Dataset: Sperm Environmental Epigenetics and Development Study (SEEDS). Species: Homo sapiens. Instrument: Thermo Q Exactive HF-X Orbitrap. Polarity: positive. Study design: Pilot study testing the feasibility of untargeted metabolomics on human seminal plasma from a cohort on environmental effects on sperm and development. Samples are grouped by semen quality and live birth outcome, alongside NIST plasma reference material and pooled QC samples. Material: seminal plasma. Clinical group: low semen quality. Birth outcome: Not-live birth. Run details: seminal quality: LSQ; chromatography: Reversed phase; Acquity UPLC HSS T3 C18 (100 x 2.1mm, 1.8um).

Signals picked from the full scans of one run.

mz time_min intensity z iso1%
98.9842 1.10 1.6e7 - -
110.0714 1.10 1.0e7 - -
262.1396 1.10 5.0e6 - -
175.5417 1.10 3.3e6 - -
90.9478 1.10 2.7e6 - -
185.0670 1.10 2.6e6 - -
300.1204 1.10 2.4e6 - -
151.0589 1.10 1.2e6 - -
108.9584 1.10 8.7e5 - -
147.0287 1.12 2.2e7 - -
131.0340 1.12 7.0e6 - -
488.2294 1.12 2.1e6 - -
215.1391 1.12 1.9e6 - -
216.0867 1.13 3.5e6 - -
488.4801 1.13 2.8e6 - -
390.7848 1.13 2.4e6 - -
289.1449 1.13 2.2e6 - -
488.7310 1.13 2.2e6 - -
234.1335 1.13 1.8e6 - -
102.1278 1.13 1.5e6 - -
367.1712 1.13 9.2e5 - -
325.0431 1.13 8.2e5 - -
171.0288 1.15 2.5e7 1 7
250.1284 1.15 2.0e7 1 9
143.0340 1.15 1.7e7 - -
393.9828 1.15 1.3e7 1 12
361.9193 1.15 1.3e7 2 27
230.9901 1.15 1.3e7 - -
126.0551 1.15 1.1e7 - -
199.0826 1.15 1.0e7 - -
232.1179 1.15 8.4e6 1 12
291.0110 1.15 8.1e6 - -
310.1130 1.15 8.0e6 - -
189.0394 1.15 7.5e6 - -
125.0234 1.15 7.0e6 - -
181.0721 1.15 6.9e6 - -
362.1701 1.15 6.8e6 - -
216.1230 1.15 5.9e6 - -
212.5094 1.15 4.8e6 - -
119.0340 1.15 4.6e6 - -
101.0234 1.15 4.4e6 - -
133.0609 1.15 4.1e6 - -
207.0500 1.15 4.1e6 - -
105.0183 1.15 3.8e6 - -
253.0665 1.15 3.6e6 - -
465.1829 1.15 3.4e6 - -
115.0027 1.15 3.0e6 - -
238.0921 1.15 2.3e6 - -
268.0661 1.15 2.1e6 - -
251.0695 1.15 2.0e6 - -
528.1228 1.15 1.8e6 - -
199.0426 1.15 1.7e6 - -
214.1074 1.15 1.7e6 - -
392.1663 1.15 1.5e6 - -
306.0818 1.15 1.4e6 - -
282.1429 1.15 1.3e6 - -
435.4665 1.15 1.0e6 - -
234.0608 1.15 9.9e5 - -
305.9672 1.15 9.1e5 - -
404.5364 1.15 9.1e5 - -
156.0656 1.15 8.8e5 - -
152.0708 1.15 8.2e5 - -
266.0870 1.15 7.9e5 - -
222.0607 1.15 7.9e5 - -
312.0922 1.15 7.5e5 - -
77.0038 1.15 7.4e5 - -
319.1571 1.15 6.5e5 - -
170.0326 1.17 1.8e7 - -
482.2237 1.17 5.4e6 3 72
152.0091 1.17 4.0e6 - -
247.1288 1.17 3.0e6 - -
95.0856 1.17 6.5e5 - -
315.4657 1.19 1.4e7 3 38
185.0306 1.19 9.1e6 - -
333.1766 1.19 6.8e6 - -
423.0081 1.19 6.5e6 1 14
406.1455 1.19 4.8e6 - -
615.0355 1.19 3.5e6 1 21
185.0420 1.19 3.4e6 - -
392.0352 1.19 2.7e6 - -
218.1024 1.19 1.1e6 - -
252.1076 1.19 7.4e5 - -
174.0762 1.19 6.7e5 - -
438.9808 1.20 2.1e7 - -
409.0193 1.20 5.0e6 - -
428.9779 1.20 4.6e6 - -
436.1062 1.20 4.3e6 1 21
369.1874 1.20 2.8e6 - -
215.0352 1.20 1.8e6 - -
435.9772 1.20 1.5e6 - -
246.0973 1.20 1.3e6 - -
407.0305 1.20 1.2e6 - -
392.6783 1.20 1.1e6 - -
392.9289 1.20 1.1e6 - -
97.0397 1.20 1.0e6 - -
190.0710 1.20 8.5e5 - -
227.0222 1.20 8.4e5 - -
631.0076 1.20 7.6e5 - -
188.1049 1.20 7.1e5 - -
391.9873 1.20 6.4e5 - -
